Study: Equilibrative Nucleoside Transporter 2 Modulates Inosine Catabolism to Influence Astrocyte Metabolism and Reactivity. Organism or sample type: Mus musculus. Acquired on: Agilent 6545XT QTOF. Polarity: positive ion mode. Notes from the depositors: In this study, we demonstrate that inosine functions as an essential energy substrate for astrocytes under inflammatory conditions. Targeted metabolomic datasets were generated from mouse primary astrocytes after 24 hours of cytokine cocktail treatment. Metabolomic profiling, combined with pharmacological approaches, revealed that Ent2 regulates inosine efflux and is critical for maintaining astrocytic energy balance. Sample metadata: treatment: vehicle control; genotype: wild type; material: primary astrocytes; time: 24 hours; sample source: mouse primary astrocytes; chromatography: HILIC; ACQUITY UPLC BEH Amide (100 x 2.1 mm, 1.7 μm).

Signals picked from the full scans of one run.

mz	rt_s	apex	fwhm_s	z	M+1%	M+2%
85.084	334	2.7e2	3	-	-	-
211.038	335	8.1e2	2	-	-	-
217.938	335	7.7e2	7	-	-	-
95.086	335	5.9e2	17	-	-	-
185.990	335	3.7e2	6	-	-	-
182.081	335	3.7e2	11	-	-	-
84.045	335	7.1e2	10	-	-	-
130.050	335	5.2e2	3	-	-	-
152.057	336	5.6e2	2	-	-	-
55.054	336	3.5e2	6	-	-	-
127.075	336	3.5e2	9	-	-	-
223.976	337	8.9e2	22	-	-	-
201.102	337	6.1e2	10	-	-	-
198.196	337	3.3e2	4	-	-	-
299.940	337	3.3e2	6	-	-	-
123.055	337	3.3e2	8	-	-	-
250.986	337	2.8e2	4	-	-	-
251.981	337	4.8e2	20	-	-	-
82.914	337	4.0e2	14	-	-	-
158.921	338	4.7e2	6	-	-	-
111.044	338	3.6e2	10	-	-	-
136.931	338	3.5e2	8	-	-	-
121.064	338	3.1e2	10	-	-	-
135.044	338	2.2e2	3	-	-	-
98.976	338	6.7e2	6	-	-	-
79.054	338	4.5e2	10	-	-	-
132.076	338	4.2e2	12	-	-	-
427.376	338	2.9e2	8	-	-	-
81.070	339	5.5e2	40	-	-	-
99.044	339	5.5e2	75	-	-	-
109.101	339	5.2e2	15	-	-	-
346.126	339	4.5e2	3	-	-	-
766.121	339	5.8e2	3	-	-	-
294.853	339	5.3e2	6	-	-	-
167.107	339	5.0e2	13	-	-	-
109.064	339	4.4e2	16	-	-	-
104.071	339	4.4e2	5	-	-	-
130.049	339	4.0e2	2	-	-	-
122.081	339	3.9e2	5	-	-	-
139.075	339	3.9e2	11	-	-	-
169.085	339	3.8e2	12	-	-	-
153.091	339	3.5e2	10	-	-	-
140.126	339	2.6e2	3	-	-	-
427.094	340	9.0e2	3	-	-	-
750.147	340	5.0e2	2	-	-	-
111.080	340	5.0e2	12	-	-	-
78.984	340	4.9e2	11	-	-	-
291.129	340	4.2e2	2	-	-	-
196.877	340	4.2e2	5	-	-	-
86.060	340	4.2e2	11	-	-	-
91.054	340	3.7e2	10	-	-	-
124.086	340	3.7e2	3	-	-	-
101.060	340	5.3e2	12	-	-	-
138.066	340	4.5e2	15	-	-	-
399.346	340	4.4e2	23	-	-	-
137.096	340	3.6e2	13	-	-	-
152.070	340	3.2e2	4	-	-	-
103.086	340	2.7e2	7	-	-	-
142.947	341	5.7e2	6	-	-	-
278.880	341	4.3e2	6	-	-	-
748.294	341	3.8e2	3	-	-	-
107.086	341	3.6e2	8	-	-	-
110.096	341	3.4e2	6	-	-	-
180.904	341	2.9e2	2	-	-	-
405.007	342	6.3e2	2	-	-	-
85.084	342	4.2e2	4	-	-	-
342.016	342	9.7e2	6	-	-	-
396.199	343	1.2e3	6	-	-	-
366.052	343	1.1e3	6	-	-	-
341.987	344	8.8e2	9	-	-	-
56.049	344	7.0e2	6	-	-	-
326.013	344	5.6e2	7	-	-	-
405.094	344	1.1e3	5	-	-	-
469.152	345	5.5e2	4	-	-	-
451.141	345	9.9e2	5	-	-	-
244.039	345	7.3e2	8	-	-	-
162.955	345	6.5e2	7	-	-	-
604.255	345	5.9e2	3	-	-	-
158.950	345	5.4e2	14	-	-	-
771.379	346	1.0e3	3	2	135	-
287.088	346	6.5e2	8	-	-	-
357.961	346	6.1e2	6	-	-	-
304.096	346	8.7e2	7	-	-	-
1028.168	346	7.5e2	3	3	161	-
108.080	348	3.4e2	3	-	-	-
174.896	348	6.2e2	4	-	-	-
55.054	348	3.6e2	6	-	-	-
103.086	348	3.2e2	3	-	-	-
290.145	349	4.3e2	3	-	-	-
338.075	349	1.2e3	5	-	-	-
196.877	349	5.0e2	5	-	-	-
180.904	349	3.5e2	3	-	-	-
142.947	349	3.4e2	4	-	-	-
205.154	350	1.3e3	8	-	-	-
111.044	350	3.7e2	3	-	-	-
139.050	350	3.3e2	5	-	-	-
116.071	351	5.9e2	4	-	-	-
103.955	351	4.2e2	5	-	-	-
743.084	352	7.4e2	6	3	124	-
405.008	352	4.2e2	2	-	-	-
100.076	352	3.8e2	13	-	-	-
691.066	352	3.6e2	2	-	-	-
712.188	353	4.6e2	2	-	-	-
360.032	353	1.3e3	3	-	-	-
124.025	353	2.6e2	2	-	-	-
1014.993	354	1.4e3	4	-	-	-
322.076	354	7.7e2	3	-	-	-
344.057	354	4.9e2	3	-	-	-
130.049	354	4.5e2	3	-	-	-
1036.973	354	4.1e2	4	-	-	-
304.066	354	3.9e2	2	-	-	-
121.064	354	3.6e2	8	-	-	-
547.957	354	4.1e2	8	-	-	-
399.346	354	3.8e2	61	-	-	-
1052.948	355	3.9e2	4	-	-	-
154.086	355	3.2e2	4	-	-	-
546.958	355	5.9e2	9	-	-	-
82.997	355	4.8e2	10	-	-	-
183.102	355	3.0e2	6	-	-	-
153.091	356	3.6e2	15	-	-	-
567.937	356	1.3e3	9	-	-	-
258.110	356	1.0e3	10	-	-	-
583.911	356	6.6e2	9	-	-	-
551.964	356	6.0e2	10	-	-	-
115.076	357	6.0e2	27	-	-	-
530.983	357	5.4e2	8	-	-	-
109.051	357	4.5e2	14	-	-	-
85.065	357	2.9e2	5	-	-	-
605.893	357	2.8e2	5	-	-	-
137.096	357	3.5e2	8	-	-	-
128.070	358	3.7e2	11	-	-	-
122.097	358	2.5e2	4	-	-	-
127.075	359	4.0e2	34	-	-	-
152.070	359	3.9e2	15	-	-	-
195.137	359	3.4e2	5	-	-	-
487.291	360	1.1e3	6	2	49	-
429.240	360	2.8e2	5	-	-	-
111.044	361	3.8e2	8	-	-	-
438.116	361	6.7e2	3	-	-	-
463.315	361	2.8e2	4	-	-	-
122.096	362	2.6e2	7	-	-	-
223.976	362	7.7e2	15	-	-	-
466.012	362	5.7e2	5	-	-	-
183.101	362	2.4e2	3	-	-	-
481.985	363	4.6e2	5	-	-	-
132.076	363	3.6e2	22	-	-	-
503.967	363	3.3e2	2	-	-	-
437.302	363	2.9e2	7	-	-	-
110.071	364	9.1e2	12	-	-	-
174.896	364	3.6e2	9	-	-	-
740.358	364	3.3e2	2	-	-	-
139.050	364	4.0e2	12	-	-	-
107.086	364	3.0e2	14	-	-	-
196.877	365	6.0e2	9	-	-	-
124.086	365	3.2e2	5	-	-	-
146.165	366	1.1e3	5	-	-	-
160.900	366	5.5e2	7	-	-	-
180.904	366	5.2e2	9	-	-	-
212.851	366	4.0e2	7	-	-	-
165.054	366	3.5e2	14	-	-	-
88.076	366	2.6e2	4	-	-	-
96.080	366	1.1e3	175	-	-	-
114.103	367	1.0e3	6	-	-	-
98.060	367	5.8e2	15	-	-	-
71.049	367	4.6e2	3	-	-	-
139.075	367	4.3e2	21	-	-	-
112.087	367	7.5e2	5	-	-	-
115.087	367	6.5e2	6	-	-	-
131.128	367	6.1e2	5	-	-	-
133.097	367	5.9e2	7	-	-	-
55.054	367	5.6e2	12	-	-	-
108.080	367	3.4e2	11	-	-	-
114.066	368	5.8e2	2	-	-	-
556.136	368	5.7e2	2	-	-	-
128.070	368	4.9e2	15	-	-	-
359.123	368	3.3e2	11	-	-	-
219.109	368	2.4e2	3	-	-	-
98.983	368	9.3e2	5	-	-	-
84.045	369	7.5e2	7	-	-	-
669.076	369	5.5e2	4	-	-	-
506.955	369	4.3e2	5	-	-	-
522.929	369	4.3e2	6	-	-	-
484.114	370	6.4e2	4	-	-	-
182.081	370	4.9e2	26	-	-	-
935.968	370	4.1e2	3	2	121	-
87.100	370	3.6e2	4	-	-	-
307.082	370	6.0e2	5	-	-	-
130.050	370	4.4e2	6	-	-	-
671.071	370	2.9e2	2	-	-	-
744.080	371	1.1e3	3	-	-	-
375.097	372	8.1e2	10	-	-	-
258.110	372	7.8e2	6	-	-	-
673.094	372	7.6e2	7	-	-	-
657.120	372	5.8e2	6	-	-	-
153.091	372	3.9e2	6	-	-	-
155.069	372	2.9e2	9	-	-	-
144.113	373	6.6e2	7	-	-	-
111.044	373	3.4e2	3	-	-	-
446.133	373	3.3e2	6	-	-	-
123.055	373	3.5e2	5	-	-	-
984.813	374	6.0e2	2	-	-	-
985.145	374	5.3e2	2	-	-	-
739.112	374	4.8e2	2	-	-	-
738.610	374	3.3e2	2	-	-	-
105.954	374	4.9e2	20	-	-	-
137.096	374	3.1e2	11	-	-	-
122.096	374	3.0e2	3	-	-	-
429.238	375	3.3e2	4	-	-	-
121.064	375	2.7e2	5	-	-	-
79.054	376	4.6e2	47	-	-	-
172.181	376	2.9e2	4	-	-	-
90.935	376	4.2e2	24	-	-	-
90.110	377	2.9e2	2	-	-	-
107.086	377	2.7e2	3	-	-	-
941.451	377	5.5e2	3	3	161	-
91.054	378	5.0e2	39	-	-	-
706.340	378	4.7e2	2	-	-	-
706.591	378	5.6e2	4	-	-	-
196.877	378	4.9e2	44	-	-	-
115.076	379	4.4e2	19	-	-	-
125.071	379	3.3e2	7	-	-	-
218.859	379	3.0e2	3	-	-	-
463.316	379	3.0e2	9	-	-	-
111.044	380	2.3e2	3	-	-	-
121.101	380	5.3e2	128	-	-	-
153.091	380	3.2e2	28	-	-	-
212.851	380	3.1e2	7	-	-	-
123.116	380	3.0e2	7	-	-	-
165.054	380	2.9e2	11	-	-	-
505.971	381	6.4e2	4	-	-	-
521.945	381	4.9e2	4	-	-	-
152.070	381	3.0e2	3	-	-	-
103.955	381	1.1e3	76	-	-	-
111.080	381	7.0e2	34	-	-	-
629.242	382	5.1e2	4	-	-	-
73.084	382	4.7e2	24	-	-	-
139.075	382	3.9e2	13	-	-	-
109.064	382	3.6e2	4	-	-	-
164.929	382	2.7e2	4	-	-	-
180.904	383	4.8e2	46	-	-	-
429.239	383	3.1e2	8	-	-	-
218.859	383	2.7e2	4	-	-	-
109.076	384	4.2e2	45	-	-	-
301.152	384	8.9e2	7	-	-	-
95.024	384	3.6e2	5	-	-	-
203.222	385	8.1e2	7	-	-	-
172.181	385	4.1e2	6	-	-	-
109.101	385	5.9e2	94	-	-	-
130.141	385	5.4e2	14	-	-	-
132.076	385	4.0e2	43	-	-	-
183.101	386	2.7e2	4	-	-	-
56.049	386	3.7e2	10	-	-	-
123.055	386	3.3e2	8	-	-	-
85.065	388	4.3e2	11	-	-	-
102.091	388	3.5e2	4	-	-	-
545.976	388	1.1e3	6	-	-	-
138.066	388	6.6e2	84	-	-	-
84.045	388	4.8e2	12	-	-	-
67.055	388	3.7e2	7	-	-	-
107.086	388	3.3e2	4	-	-	-
152.057	388	3.2e2	5	-	-	-
561.951	389	9.0e2	7	-	-	-
583.932	389	5.2e2	7	-	-	-
144.138	389	3.0e2	8	-	-	-
413.211	389	8.7e2	6	-	-	-
567.958	389	2.7e2	6	-	-	-
246.155	390	1.1e3	5	-	-	-
112.076	390	5.2e2	11	-	-	-
111.080	390	4.4e2	7	-	-	-
109.064	390	3.8e2	3	-	-	-
122.096	390	2.8e2	4	-	-	-
140.056	390	5.2e2	11	-	-	-
155.069	390	3.3e2	3	-	-	-
113.045	391	5.6e2	12	-	-	-
182.079	393	5.8e2	17	-	-	-
152.070	393	3.2e2	12	-	-	-
128.070	393	3.7e2	15	-	-	-
90.110	394	3.3e2	8	-	-	-
320.217	394	5.3e2	12	-	-	-
172.181	395	3.6e2	7	-	-	-
437.096	396	2.5e2	3	-	-	-
111.080	397	4.4e2	5	-	-	-
109.064	397	3.7e2	5	-	-	-
127.075	397	3.3e2	18	-	-	-
165.054	397	3.4e2	25	-	-	-
153.613	397	3.1e2	4	-	-	-
240.170	398	4.6e2	4	-	-	-
176.875	398	4.4e2	67	-	-	-
128.953	398	2.9e2	3	-	-	-
130.097	398	6.2e2	3	-	-	-
123.117	398	2.5e2	6	-	-	-
100.075	399	8.9e2	7	-	-	-
139.075	399	3.7e2	21	-	-	-
122.096	399	3.1e2	9	-	-	-
156.148	401	4.6e2	71	-	-	-
123.054	401	3.7e2	6	-	-	-
137.096	401	3.0e2	8	-	-	-
184.180	402	2.6e2	5	-	-	-
246.181	403	3.6e2	20	-	-	-
109.064	404	3.6e2	5	-	-	-
212.095	404	3.1e2	5	-	-	-
90.935	404	3.1e2	4	-	-	-
113.115	404	2.7e2	3	-	-	-
153.138	405	6.6e2	98	-	-	-
110.096	405	1.1e3	94	-	-	-
129.101	405	6.2e2	8	-	-	-
164.929	406	2.5e2	4	-	-	-
434.260	407	3.7e2	9	-	-	-
121.064	407	3.3e2	4	-	-	-
155.070	407	3.0e2	4	-	-	-
124.086	407	2.5e2	8	-	-	-
79.054	407	3.4e2	8	-	-	-
111.080	408	4.7e2	13	-	-	-
84.045	409	2.8e2	5	-	-	-
125.071	410	3.4e2	8	-	-	-
122.097	410	2.8e2	3	-	-	-
160.901	411	1.2e3	112	-	-	-
55.054	411	5.7e2	119	-	-	-
101.108	411	2.9e2	2	-	-	-
85.065	411	2.4e2	4	-	-	-
153.091	411	3.3e2	9	-	-	-
139.075	412	3.3e2	4	-	-	-
184.180	413	2.8e2	5	-	-	-
115.076	414	4.8e2	39	-	-	-
105.953	414	3.8e2	12	-	-	-
325.160	415	5.8e2	7	-	-	-
310.186	416	4.8e2	9	-	-	-
82.065	416	1.3e3	102	-	-	-
262.128	417	3.2e2	5	-	-	-
164.929	417	2.6e2	6	-	-	-
375.097	417	3.8e2	3	-	-	-
250.986	417	3.4e2	12	-	-	-
130.097	417	3.3e2	5	-	-	-
130.141	418	7.3e2	42	-	-	-
143.089	418	5.6e2	9	-	-	-
107.086	418	3.0e2	7	-	-	-
100.075	419	1.4e3	8	-	-	-
117.102	419	1.0e3	7	-	-	-
187.144	419	7.6e2	8	-	-	-
128.070	420	3.7e2	15	-	-	-
152.070	420	3.3e2	15	-	-	-
79.054	420	3.2e2	12	-	-	-
111.080	421	4.9e2	10	-	-	-
172.181	421	4.6e2	45	-	-	-
725.338	421	3.4e2	3	-	-	-
113.115	421	4.0e2	22	-	-	-
139.075	421	3.1e2	5	-	-	-
147.169	422	4.4e2	61	-	-	-
139.050	422	4.3e2	85	-	-	-
375.097	422	3.4e2	4	-	-	-
251.981	422	3.1e2	18	-	-	-
140.126	423	6.2e2	39	-	-	-
108.080	423	4.5e2	83	-	-	-
198.196	424	1.2e3	86	-	-	-
203.222	424	1.1e3	62	-	-	-
153.091	424	3.1e2	6	-	-	-
109.064	425	4.0e2	9	-	-	-
125.071	425	3.7e2	7	-	-	-
124.086	425	2.5e2	2	-	-	-
210.196	426	5.5e2	143	-	-	-
111.044	426	3.3e2	4	-	-	-
790.156	426	3.7e2	15	-	-	-
159.168	427	1.2e3	76	-	-	-
107.086	427	3.1e2	2	-	-	-
137.097	427	2.9e2	2	-	-	-
130.159	427	4.2e2	102	-	-	-
790.064	427	4.0e2	5	-	-	-
437.097	427	3.3e2	11	-	-	-
123.055	427	3.1e2	4	-	-	-
244.147	428	6.1e2	24	-	-	-
789.974	428	5.4e2	16	-	-	-
142.031	428	7.1e2	18	-	-	-
128.126	428	5.7e2	92	-	-	-
230.131	428	3.8e2	17	-	-	-
155.069	428	3.0e2	6	-	-	-
196.877	428	2.7e2	4	-	-	-
179.128	429	2.8e2	5	-	-	-
227.187	430	4.0e2	23	-	-	-
195.138	431	2.7e2	2	-	-	-
726.506	431	6.3e2	3	-	-	-
726.220	431	4.8e2	5	-	-	-
847.254	431	4.7e2	3	-	-	-
212.095	431	3.4e2	12	-	-	-
183.101	431	3.0e2	6	-	-	-
291.184	432	9.5e2	20	-	-	-
726.364	432	6.0e2	4	-	-	-
726.650	432	5.8e2	4	-	-	-
239.114	432	5.3e2	11	-	-	-
726.793	432	5.0e2	3	-	-	-
472.266	432	5.4e2	3	-	-	-
847.090	432	4.1e2	2	-	-	-
263.170	433	5.9e2	22	-	-	-
158.118	433	4.4e2	4	-	-	-
129.102	433	3.2e2	10	-	-	-
780.971	433	4.7e2	7	-	-	-
153.091	434	3.1e2	6	-	-	-
299.189	435	5.1e2	11	-	-	-
109.064	436	2.7e2	3	-	-	-
781.154	436	4.4e2	7	-	-	-
954.298	436	3.8e2	8	-	-	-
